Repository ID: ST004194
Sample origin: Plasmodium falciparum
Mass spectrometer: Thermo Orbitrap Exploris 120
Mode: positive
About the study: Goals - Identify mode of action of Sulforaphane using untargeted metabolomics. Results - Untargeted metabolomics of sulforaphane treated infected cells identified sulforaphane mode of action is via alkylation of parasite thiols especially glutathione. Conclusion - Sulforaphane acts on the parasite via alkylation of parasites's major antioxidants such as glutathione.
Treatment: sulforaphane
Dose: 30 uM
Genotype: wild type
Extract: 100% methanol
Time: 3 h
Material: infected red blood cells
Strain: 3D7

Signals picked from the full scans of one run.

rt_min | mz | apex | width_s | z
2.31 | 797.533 | 1.2e6 | 10 | 1
2.31 | 87.841 | 1.1e6 | 11 | -
2.31 | 84.950 | 9.2e5 | 7 | -
2.31 | 85.285 | 7.7e5 | 9 | -
2.31 | 90.507 | 6.7e5 | 8 | -
2.31 | 799.550 | 6.3e5 | 6 | -
2.31 | 87.952 | 5.2e5 | 9 | -
2.31 | 629.552 | 5.1e5 | 9 | -
2.31 | 589.519 | 4.3e5 | 8 | -
2.31 | 85.061 | 3.6e5 | 7 | -
2.31 | 607.558 | 3.3e5 | 8 | -
2.31 | 88.289 | 3.3e5 | 8 | -
2.31 | 90.619 | 3.2e5 | 8 | -
2.31 | 904.830 | 2.8e5 | 12 | -
2.31 | 923.790 | 2.3e5 | 11 | -
2.33 | 627.536 | 1.7e6 | 10 | 1
2.33 | 902.576 | 1.4e6 | 12 | 1
2.33 | 738.528 | 9.2e5 | 10 | 1
2.33 | 745.502 | 5.1e5 | 9 | 1
2.33 | 931.610 | 5.0e5 | 10 | -
2.33 | 87.728 | 3.9e5 | 10 | -
2.33 | 828.575 | 3.5e5 | 8 | 1
2.33 | 87.393 | 3.5e5 | 8 | -
2.33 | 825.566 | 2.8e5 | 5 | -
2.33 | 900.560 | 2.3e5 | 6 | -
2.34 | 835.532 | 6.0e5 | 13 | -
2.34 | 928.591 | 3.7e5 | 8 | 1
2.34 | 796.517 | 3.3e5 | 5 | -
2.34 | 84.726 | 2.8e5 | 8 | -
2.34 | 652.539 | 2.6e5 | 6 | -
2.36 | 808.514 | 1.3e6 | 12 | 1
2.36 | 84.510 | 1.2e6 | 5 | -
2.36 | 87.617 | 9.1e5 | 11 | -
2.36 | 777.565 | 8.8e5 | 19 | -
2.36 | 653.552 | 6.4e5 | 9 | -
2.36 | 90.395 | 4.6e5 | 10 | -
2.36 | 563.504 | 4.4e5 | 9 | -
2.36 | 369.352 | 3.6e5 | 9 | -
2.36 | 92.950 | 2.9e5 | 6 | -
2.37 | 904.591 | 1.8e6 | 13 | 1
2.37 | 878.576 | 1.3e6 | 13 | 1
2.37 | 90.283 | 1.1e6 | 12 | -
2.37 | 930.607 | 8.3e5 | 11 | -
2.37 | 876.560 | 6.7e5 | 11 | -
2.37 | 863.565 | 4.9e5 | 13 | 1
2.37 | 1030.805 | 3.3e5 | 4 | -
2.39 | 854.575 | 1.7e6 | 14 | 1
2.39 | 760.513 | 1.4e6 | 22 | 1
2.39 | 834.528 | 8.0e5 | 13 | -
2.39 | 852.560 | 7.6e5 | 9 | 1
2.39 | 887.564 | 2.8e5 | 8 | -
2.40 | 686.573 | 1.7e6 | 24 | -
2.40 | 657.529 | 7.3e5 | 8 | -
2.40 | 654.333 | 6.8e5 | 7 | -
2.42 | 684.557 | 1.3e6 | 23 | -
2.42 | 639.576 | 9.9e5 | 20 | -
2.42 | 682.541 | 8.1e5 | 8 | -
2.42 | 608.526 | 7.7e5 | 9 | -
2.42 | 531.408 | 7.7e5 | 10 | -
2.42 | 691.510 | 6.1e5 | 6 | -
2.42 | 712.491 | 5.8e5 | 5 | -
2.42 | 536.504 | 3.8e5 | 5 | -
2.43 | 610.541 | 1.9e6 | 7 | 1
2.43 | 692.523 | 1.8e6 | 17 | -
2.43 | 830.570 | 9.4e5 | 11 | 1
2.43 | 753.527 | 8.6e5 | 10 | -
2.43 | 86.840 | 7.6e5 | 9 | -
2.43 | 613.560 | 4.6e5 | 8 | -
2.43 | 430.376 | 4.0e5 | 6 | -
2.43 | 339.289 | 3.8e5 | 10 | -
2.45 | 87.401 | 2.0e6 | 5 | -
2.45 | 804.554 | 1.8e6 | 12 | 1
2.45 | 765.527 | 1.8e6 | 36 | -
2.45 | 755.543 | 1.5e6 | 22 | -
2.45 | 447.383 | 1.5e6 | 12 | -
2.46 | 728.523 | 1.7e6 | 32 | -
2.46 | 391.284 | 1.4e6 | 18 | -
2.46 | 798.565 | 9.7e5 | 10 | -
2.48 | 87.064 | 2.0e6 | 26 | -
2.48 | 86.729 | 1.7e6 | 16 | -
2.48 | 84.062 | 1.6e6 | 25 | -
2.48 | 89.955 | 1.5e6 | 30 | -
2.48 | 778.539 | 1.4e6 | 13 | -
2.48 | 429.373 | 1.0e6 | 12 | -
2.48 | 89.620 | 1.0e6 | 14 | -
2.48 | 820.585 | 7.7e5 | 9 | -
2.48 | 688.588 | 7.0e5 | 7 | -
2.48 | 654.511 | 6.0e5 | 9 | -
2.48 | 570.458 | 5.9e5 | 7 | -
2.48 | 89.731 | 4.5e5 | 6 | -
2.49 | 760.629 | 2.3e6 | 6 | -
2.49 | 664.457 | 1.9e6 | 14 | -
2.49 | 538.520 | 1.6e6 | 33 | -
2.49 | 708.448 | 1.2e6 | 7 | -
2.49 | 658.817 | 1.2e6 | 5 | -
2.49 | 752.524 | 1.2e6 | 30 | -
2.49 | 754.140 | 6.7e5 | 6 | -
2.51 | 822.601 | 1.6e6 | 45 | 1
2.51 | 736.088 | 1.3e6 | 14 | -
2.51 | 678.507 | 1.0e6 | 13 | -
2.51 | 726.543 | 5.8e5 | 11 | -
2.53 | 734.461 | 2.0e6 | 3 | -
2.53 | 641.206 | 1.8e6 | 12 | -
2.53 | 87.288 | 1.5e6 | 51 | -
2.53 | 660.144 | 9.9e5 | 8 | -
2.53 | 729.527 | 9.4e5 | 12 | -
2.53 | 636.903 | 8.3e5 | 6 | -
2.53 | 760.656 | 7.2e5 | 7 | -
2.53 | 693.526 | 6.7e5 | 11 | -
2.54 | 681.097 | 1.8e6 | 17 | -
2.54 | 797.588 | 1.7e6 | 47 | -
2.54 | 720.121 | 1.6e6 | 11 | -
2.54 | 796.748 | 1.6e6 | 6 | -
2.54 | 774.485 | 1.2e6 | 8 | -
2.54 | 728.559 | 1.0e6 | 21 | -
2.54 | 705.526 | 9.4e5 | 55 | -
2.56 | 646.520 | 2.1e6 | 21 | -
2.56 | 81.396 | 2.1e6 | 53 | -
2.56 | 689.536 | 1.9e6 | 8 | -
2.56 | 689.234 | 1.8e6 | 8 | -
2.56 | 644.317 | 1.7e6 | 6 | -
2.56 | 636.626 | 1.5e6 | 14 | -
2.56 | 744.356 | 1.4e6 | 10 | -
2.56 | 623.496 | 1.4e6 | 6 | -
2.56 | 687.576 | 1.4e6 | 15 | -
2.56 | 685.233 | 1.2e6 | 8 | -
2.56 | 619.093 | 1.2e6 | 8 | -
2.56 | 734.796 | 1.2e6 | 6 | -
2.56 | 715.341 | 1.1e6 | 7 | -
2.56 | 84.509 | 9.6e5 | 44 | -
2.56 | 622.061 | 7.2e5 | 5 | -
2.57 | 750.544 | 2.2e6 | 125 | -
2.57 | 618.993 | 1.5e6 | 10 | -
2.57 | 791.121 | 1.5e6 | 10 | -
2.57 | 729.567 | 1.1e6 | 12 | 3
2.57 | 829.517 | 9.9e5 | 10 | -
2.57 | 81.507 | 9.2e5 | 36 | -
2.57 | 768.983 | 8.0e5 | 10 | -
2.59 | 739.465 | 1.9e6 | 11 | -
2.59 | 802.377 | 1.6e6 | 10 | -
2.59 | 711.448 | 1.5e6 | 14 | -
2.59 | 640.588 | 1.5e6 | 8 | -
2.59 | 627.497 | 1.4e6 | 12 | 2
2.59 | 648.228 | 1.3e6 | 12 | -
2.59 | 662.573 | 1.3e6 | 21 | -
2.59 | 614.489 | 1.2e6 | 11 | -
2.59 | 664.510 | 1.2e6 | 10 | -
2.59 | 813.258 | 1.1e6 | 9 | -
2.59 | 807.629 | 1.1e6 | 6 | -
2.59 | 763.922 | 1.0e6 | 5 | -
2.59 | 614.290 | 9.9e5 | 8 | -
2.59 | 769.593 | 7.9e5 | 13 | -
2.60 | 632.301 | 2.2e6 | 19 | -
2.60 | 684.731 | 2.0e6 | 18 | -
2.60 | 656.526 | 2.0e6 | 28 | -
2.60 | 719.787 | 1.9e6 | 19 | -
2.60 | 671.425 | 1.9e6 | 18 | -
2.60 | 646.743 | 1.7e6 | 11 | -
2.60 | 680.830 | 1.7e6 | 8 | -
2.60 | 664.329 | 1.5e6 | 8 | -
2.60 | 636.736 | 1.5e6 | 18 | -
2.60 | 807.755 | 1.5e6 | 11 | -
2.60 | 802.253 | 1.4e6 | 12 | -
2.60 | 664.544 | 1.3e6 | 7 | -
2.60 | 739.353 | 1.3e6 | 16 | -
2.60 | 660.235 | 1.2e6 | 9 | -
2.60 | 780.364 | 1.2e6 | 12 | -
2.60 | 700.664 | 1.0e6 | 11 | -
2.62 | 663.220 | 2.3e6 | 4 | -
2.62 | 704.524 | 2.3e6 | 57 | -
2.62 | 660.326 | 2.0e6 | 6 | -
2.62 | 710.336 | 1.9e6 | 12 | -
2.62 | 656.081 | 1.9e6 | 15 | -
2.62 | 713.949 | 1.7e6 | 9 | -
2.62 | 690.769 | 1.7e6 | 19 | -
2.62 | 714.783 | 1.6e6 | 7 | -
2.62 | 759.143 | 1.6e6 | 14 | -
2.62 | 700.107 | 1.6e6 | 16 | -
2.62 | 636.804 | 1.6e6 | 31 | -
2.62 | 645.710 | 1.4e6 | 15 | -
2.62 | 736.213 | 1.1e6 | 8 | -
2.62 | 637.404 | 1.0e6 | 17 | -
2.63 | 670.757 | 2.3e6 | 18 | -
2.63 | 632.201 | 2.1e6 | 28 | -
2.63 | 623.396 | 2.0e6 | 16 | -
2.63 | 771.574 | 1.9e6 | 44 | -
2.63 | 705.110 | 1.8e6 | 27 | -
2.63 | 761.542 | 1.5e6 | 7 | -
2.63 | 711.649 | 1.3e6 | 5 | -
2.63 | 807.505 | 1.3e6 | 4 | -
2.63 | 626.842 | 1.3e6 | 13 | -
2.63 | 758.524 | 1.2e6 | 51 | -
2.63 | 719.578 | 1.1e6 | 18 | -
2.63 | 707.246 | 7.6e5 | 6 | -
2.65 | 665.865 | 1.9e6 | 21 | -
2.65 | 798.601 | 1.9e6 | 66 | -
2.65 | 695.773 | 1.6e6 | 6 | -
2.65 | 763.478 | 1.4e6 | 16 | -
2.65 | 681.431 | 1.2e6 | 11 | -
2.65 | 686.100 | 1.1e6 | 15 | -
2.65 | 661.753 | 1.0e6 | 7 | -
2.65 | 851.531 | 1.0e6 | 7 | -
2.66 | 693.938 | 1.9e6 | 23 | -
2.66 | 641.517 | 1.9e6 | 34 | -
2.66 | 651.189 | 1.9e6 | 21 | -
2.66 | 671.523 | 1.8e6 | 21 | -
2.66 | 698.040 | 1.8e6 | 16 | -
2.66 | 644.499 | 1.7e6 | 26 | -
2.66 | 735.963 | 1.7e6 | 7 | -
2.66 | 663.320 | 1.6e6 | 26 | -
2.66 | 631.733 | 1.6e6 | 26 | -
2.66 | 644.590 | 1.6e6 | 8 | -
2.66 | 689.636 | 1.4e6 | 11 | -
2.66 | 749.248 | 1.4e6 | 19 | -
2.66 | 646.297 | 1.3e6 | 6 | 3
2.66 | 681.209 | 7.1e5 | 6 | -
2.68 | 661.084 | 2.2e6 | 17 | 3
2.68 | 620.394 | 1.7e6 | 18 | -
2.68 | 768.589 | 1.6e6 | 43 | -
2.68 | 690.324 | 1.4e6 | 10 | -
2.68 | 749.136 | 1.4e6 | 8 | -
2.68 | 752.598 | 1.3e6 | 14 | -
2.68 | 734.462 | 1.3e6 | 16 | -
2.68 | 715.851 | 1.1e6 | 13 | -
2.69 | 729.793 | 2.2e6 | 21 | -
2.69 | 623.295 | 2.0e6 | 20 | -
2.69 | 685.878 | 2.0e6 | 10 | -
2.69 | 744.467 | 2.0e6 | 11 | -
2.69 | 627.899 | 1.9e6 | 16 | -
2.69 | 725.012 | 1.8e6 | 8 | -
2.69 | 648.593 | 1.6e6 | 5 | -
2.69 | 754.252 | 1.5e6 | 11 | -
2.69 | 651.635 | 1.2e6 | 11 | -
2.69 | 763.352 | 1.0e6 | 7 | -
2.69 | 627.065 | 9.4e5 | 16 | -
2.69 | 719.704 | 8.7e5 | 10 | -
2.71 | 654.414 | 2.3e6 | 23 | -
2.71 | 667.121 | 2.3e6 | 16 | 2
2.71 | 640.314 | 2.2e6 | 28 | -
2.71 | 658.917 | 2.1e6 | 22 | -
2.71 | 693.838 | 2.0e6 | 35 | -
2.71 | 685.133 | 2.0e6 | 19 | -
2.71 | 739.242 | 1.9e6 | 13 | 3
2.71 | 660.417 | 1.9e6 | 20 | -
2.71 | 724.789 | 1.8e6 | 10 | -
2.71 | 700.776 | 1.7e6 | 6 | -
2.71 | 741.466 | 1.7e6 | 13 | -
2.71 | 670.645 | 1.5e6 | 8 | -
2.71 | 650.112 | 1.5e6 | 16 | -
2.71 | 752.849 | 1.1e6 | 7 | -
2.71 | 769.232 | 1.1e6 | 6 | -
2.71 | 799.604 | 1.1e6 | 30 | -
2.72 | 640.406 | 2.3e6 | 21 | -
2.72 | 663.220 | 2.2e6 | 11 | -
2.72 | 680.531 | 2.1e6 | 14 | -
2.72 | 702.643 | 1.9e6 | 9 | -
2.72 | 623.094 | 1.8e6 | 12 | -
2.72 | 764.600 | 1.8e6 | 23 | -
2.72 | 651.523 | 1.7e6 | 18 | -
2.72 | 761.634 | 1.6e6 | 35 | -
2.72 | 203.086 | 1.6e6 | 110 | -
2.72 | 636.903 | 1.6e6 | 11 | -
2.72 | 644.316 | 1.5e6 | 20 | -
2.72 | 796.749 | 1.5e6 | 7 | -
2.72 | 676.206 | 1.5e6 | 24 | -
2.72 | 664.602 | 1.5e6 | 6 | -
2.72 | 709.890 | 1.4e6 | 11 | -
2.72 | 706.945 | 1.3e6 | 10 | -
2.74 | 715.006 | 2.3e6 | 14 | 3
2.74 | 636.704 | 2.2e6 | 19 | -
2.74 | 695.326 | 2.1e6 | 25 | -
2.74 | 618.792 | 2.0e6 | 11 | -
2.74 | 652.321 | 1.8e6 | 26 | -
2.74 | 752.472 | 1.8e6 | 6 | -
2.74 | 792.553 | 1.7e6 | 87 | 1
2.74 | 641.851 | 1.6e6 | 23 | -
2.74 | 757.975 | 1.6e6 | 16 | -
2.74 | 636.848 | 1.5e6 | 12 | -
2.74 | 640.496 | 1.5e6 | 26 | -
2.74 | 744.246 | 1.5e6 | 25 | -
2.74 | 668.150 | 1.4e6 | 11 | -
2.74 | 664.419 | 1.4e6 | 38 | -
2.74 | 661.530 | 1.3e6 | 12 | -
2.74 | 751.548 | 1.1e6 | 114 | -
2.74 | 779.987 | 1.0e6 | 5 | -
2.74 | 796.873 | 7.6e5 | 4 | -
2.75 | 671.202 | 2.3e6 | 22 | -
2.75 | 623.195 | 2.2e6 | 28 | -
2.75 | 656.192 | 2.1e6 | 19 | -
2.75 | 644.226 | 1.9e6 | 16 | -
2.75 | 641.206 | 1.8e6 | 15 | -
2.75 | 685.989 | 1.8e6 | 22 | -
2.75 | 636.959 | 1.8e6 | 6 | -
2.75 | 649.411 | 1.7e6 | 5 | -
2.75 | 664.238 | 1.7e6 | 11 | -
2.75 | 729.681 | 1.6e6 | 26 | -
2.75 | 656.324 | 1.6e6 | 18 | -
2.75 | 724.566 | 1.6e6 | 9 | -
2.75 | 739.466 | 1.6e6 | 16 | -
2.75 | 624.396 | 1.5e6 | 16 | -
2.75 | 624.305 | 1.4e6 | 9 | -
2.75 | 640.588 | 1.4e6 | 8 | -
2.75 | 666.423 | 1.3e6 | 21 | -
2.75 | 754.364 | 1.2e6 | 8 | -
2.75 | 725.082 | 1.2e6 | 5 | -
2.75 | 618.993 | 1.1e6 | 11 | -
2.75 | 719.674 | 9.8e5 | 7 | 3
2.77 | 650.011 | 2.2e6 | 16 | -
2.77 | 675.926 | 1.6e6 | 22 | -
2.77 | 711.248 | 1.3e6 | 10 | -
2.77 | 690.881 | 1.2e6 | 18 | -
2.77 | 640.223 | 1.0e6 | 8 | -
2.77 | 759.031 | 1.0e6 | 6 | -
2.77 | 672.607 | 9.4e5 | 6 | -
2.78 | 724.679 | 2.1e6 | 5 | -
2.78 | 749.360 | 1.6e6 | 12 | -
2.78 | 829.642 | 1.5e6 | 11 | -
2.78 | 796.623 | 1.4e6 | 25 | -
2.78 | 631.845 | 1.3e6 | 18 | -
2.78 | 705.668 | 1.1e6 | 11 | -
2.78 | 768.983 | 9.2e5 | 16 | 2
2.78 | 774.485 | 7.9e5 | 12 | -
2.80 | 680.986 | 2.0e6 | 16 | -
2.80 | 656.304 | 1.8e6 | 27 | 3
2.80 | 698.340 | 1.6e6 | 20 | -
2.80 | 791.245 | 1.5e6 | 8 | -
2.80 | 711.548 | 1.3e6 | 6 | -
2.80 | 648.228 | 1.2e6 | 14 | -
2.80 | 672.516 | 1.2e6 | 8 | -
2.80 | 788.496 | 1.1e6 | 10 | -
2.80 | 818.511 | 9.4e5 | 6 | -
2.81 | 742.573 | 2.1e6 | 51 | 1
2.81 | 666.311 | 2.0e6 | 14 | -
2.81 | 618.893 | 1.6e6 | 24 | -
2.81 | 706.945 | 1.6e6 | 7 | -
2.81 | 780.239 | 1.5e6 | 14 | -
2.81 | 722.561 | 1.3e6 | 49 | -
2.81 | 761.529 | 1.1e6 | 68 | -
2.83 | 702.543 | 2.3e6 | 8 | -
2.83 | 705.445 | 2.3e6 | 9 | -
2.83 | 689.234 | 2.1e6 | 16 | -
2.83 | 619.093 | 1.8e6 | 13 | -
2.83 | 641.740 | 1.7e6 | 23 | -
2.83 | 694.038 | 1.6e6 | 22 | -
2.83 | 668.330 | 1.5e6 | 10 | -
2.83 | 680.329 | 1.5e6 | 16 | -
2.83 | 807.505 | 1.3e6 | 9 | -
2.83 | 766.575 | 1.2e6 | 33 | -
2.83 | 631.900 | 1.2e6 | 13 | -
2.83 | 764.034 | 1.1e6 | 7 | -
2.83 | 660.509 | 1.0e6 | 7 | -
2.83 | 706.592 | 9.8e5 | 12 | -
2.83 | 770.605 | 9.5e5 | 43 | -
2.83 | 341.263 | 8.9e5 | 6 | -
2.84 | 838.623 | 2.0e6 | 44 | -
2.84 | 670.868 | 2.0e6 | 7 | -
2.84 | 672.025 | 2.0e6 | 25 | -
2.84 | 664.330 | 1.9e6 | 11 | -
2.84 | 710.002 | 1.9e6 | 26 | -
2.84 | 685.233 | 1.7e6 | 14 | -
2.84 | 714.074 | 1.1e6 | 6 | -
2.84 | 758.224 | 1.1e6 | 8 | -
2.84 | 769.593 | 6.9e5 | 32 | -
2.86 | 698.140 | 2.2e6 | 29 | -
2.86 | 698.240 | 2.1e6 | 20 | -
2.86 | 754.141 | 1.8e6 | 7 | -
2.86 | 672.126 | 1.8e6 | 8 | -
2.86 | 744.691 | 1.3e6 | 13 | -
2.86 | 702.443 | 1.2e6 | 16 | -
2.86 | 628.399 | 1.1e6 | 7 | -
2.86 | 90.067 | 1.1e6 | 63 | -
2.86 | 823.605 | 7.1e5 | 35 | -
2.87 | 658.315 | 2.0e6 | 11 | -
2.87 | 708.545 | 1.5e6 | 52 | -
2.87 | 636.585 | 1.4e6 | 5 | -
2.87 | 631.799 | 1.2e6 | 5 | -
2.87 | 689.135 | 1.1e6 | 13 | -
2.87 | 714.894 | 1.0e6 | 8 | -
2.87 | 203.081 | 9.4e5 | 46 | -
2.87 | 704.999 | 7.6e5 | 11 | -
2.89 | 690.563 | 1.4e6 | 58 | -
2.89 | 640.223 | 1.2e6 | 6 | -
2.89 | 646.297 | 1.1e6 | 7 | -
2.89 | 779.987 | 9.5e5 | 6 | -
2.90 | 656.598 | 2.1e6 | 5 | -
2.90 | 714.783 | 1.9e6 | 10 | -
2.90 | 702.563 | 1.6e6 | 37 | -
2.90 | 720.008 | 1.6e6 | 5 | -
2.90 | 814.625 | 1.5e6 | 26 | -
2.90 | 716.558 | 1.4e6 | 47 | -
2.90 | 744.357 | 9.8e5 | 8 | -
2.90 | 653.813 | 9.0e5 | 5 | -
2.90 | 83.064 | 4.7e5 | 26 | -
2.92 | 618.792 | 8.7e5 | 9 | -
2.92 | 760.499 | 7.2e5 | 8 | -
2.94 | 709.891 | 1.7e6 | 5 | 3
2.94 | 739.576 | 1.6e6 | 13 | -
2.94 | 671.424 | 1.3e6 | 9 | -
2.94 | 636.736 | 1.2e6 | 15 | -
2.94 | 681.097 | 1.0e6 | 7 | -
